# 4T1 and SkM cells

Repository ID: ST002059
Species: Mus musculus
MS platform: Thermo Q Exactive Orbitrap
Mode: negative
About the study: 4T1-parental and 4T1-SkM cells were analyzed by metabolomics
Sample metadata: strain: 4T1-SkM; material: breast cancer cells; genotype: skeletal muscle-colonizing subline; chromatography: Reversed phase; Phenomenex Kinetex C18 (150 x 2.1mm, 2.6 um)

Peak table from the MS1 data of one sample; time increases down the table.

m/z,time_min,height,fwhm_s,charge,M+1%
260.976,4.29,7.5e3,9,-,-
150.961,4.29,6.7e3,12,-,-
244.971,4.29,5.9e3,9,-,-
104.952,4.29,5.5e3,17,-,-
149.035,4.29,5.3e3,12,-,-
177.982,4.29,4.9e3,11,-,-
256.854,4.29,3.5e3,7,-,-
164.956,4.30,7.8e4,15,-,-
184.949,4.30,1.9e4,9,-,-
184.915,4.30,1.6e4,12,-,-
114.988,4.30,7.0e3,13,-,-
180.925,4.30,5.9e3,11,-,-
262.853,4.30,5.5e3,20,-,-
129.004,4.30,5.3e3,9,-,-
156.924,4.30,3.6e3,5,-,-
109.003,4.31,3.6e3,5,-,-
197.067,4.31,3.3e3,10,-,-
145.922,4.32,5.2e3,14,-,-
154.974,4.32,4.0e3,6,-,-
111.044,4.32,3.4e3,5,-,-
92.973,4.32,3.3e3,6,-,-
91.029,4.33,9.6e4,9,-,-
156.954,4.33,1.4e4,14,-,-
122.966,4.33,5.2e3,12,-,-
236.921,4.33,5.1e3,9,-,-
233.154,4.33,5.0e3,29,-,-
175.946,4.33,4.5e3,27,-,-
184.875,4.33,4.4e3,14,-,-
211.133,4.33,4.3e3,6,-,-
184.889,4.33,4.2e3,46,-,-
258.869,4.33,3.9e3,10,-,-
253.987,4.33,3.9e3,9,-,-
157.011,4.34,6.8e3,14,-,-
262.818,4.34,4.7e3,5,-,-
242.859,4.34,4.6e3,18,-,-
264.916,4.34,4.3e3,6,-,-
187.888,4.35,4.9e3,51,-,-
96.055,4.35,3.7e3,8,-,-
138.018,4.36,5.7e3,5,-,-
188.887,4.36,5.9e3,28,-,-
102.026,4.36,4.3e3,4,-,-
171.040,4.36,4.1e3,6,-,-
186.051,4.37,3.7e3,5,-,-
110.969,4.38,4.3e3,3,-,-
130.013,4.38,3.9e3,4,-,-
145.024,4.39,4.1e3,3,-,-
108.055,4.39,3.9e3,17,-,-
203.904,4.40,5.5e3,37,-,-
254.865,4.40,4.4e3,37,-,-
207.088,4.40,3.8e3,3,-,-
142.943,4.40,3.6e3,9,-,-
186.887,4.40,2.8e3,3,-,-
169.122,4.41,3.6e3,4,-,-
197.894,4.41,3.4e3,5,-,-
143.034,4.41,6.2e3,36,-,-
113.925,4.41,3.3e3,6,-,-
168.102,4.41,3.1e3,6,-,-
200.903,4.42,5.0e3,46,-,-
118.941,4.43,4.0e3,21,-,-
96.044,4.43,3.9e3,11,-,-
146.071,4.43,3.3e3,4,-,-
442.016,4.43,3.1e3,5,-,-
145.922,4.44,4.0e3,7,-,-
183.933,4.44,3.8e3,5,-,-
236.921,4.44,3.6e3,10,-,-
172.027,4.44,3.4e3,15,-,-
260.852,4.44,3.3e3,3,-,-
241.870,4.45,4.1e3,5,-,-
262.819,4.45,3.7e3,4,-,-
155.946,4.45,3.4e3,7,-,-
109.014,4.45,3.2e3,6,-,-
154.086,4.46,3.8e3,7,-,-
172.141,4.46,3.5e3,5,-,-
111.044,4.46,3.2e3,6,-,-
129.018,4.47,4.5e3,19,-,-
163.039,4.47,4.1e3,9,-,-
244.971,4.47,2.8e3,5,-,-
91.029,4.48,8.4e4,2,-,-
202.073,4.48,3.1e3,4,-,-
227.165,4.48,2.8e3,5,-,-
154.050,4.48,5.3e3,22,-,-
253.866,4.48,4.5e3,28,-,-
153.041,4.48,4.0e3,7,-,-
209.067,4.48,3.8e3,4,-,-
346.056,4.48,3.1e3,4,-,-
138.018,4.50,5.3e3,6,-,-
160.035,4.51,3.6e3,5,-,-
83.032,4.52,4.0e3,5,-,-
342.798,4.53,5.1e3,27,-,-
180.925,4.53,4.1e3,3,-,-
167.070,4.53,3.6e3,7,-,-
138.018,4.54,4.8e3,2,-,-
295.831,4.55,5.1e3,20,-,-
183.934,4.55,4.8e3,8,-,-
258.869,4.55,3.4e3,5,-,-
121.030,4.56,7.7e3,3,-,-
147.019,4.56,3.9e3,28,-,-
482.961,4.56,3.7e3,3,-,-
210.900,4.56,3.3e3,11,-,-
185.056,4.56,3.2e3,11,-,-
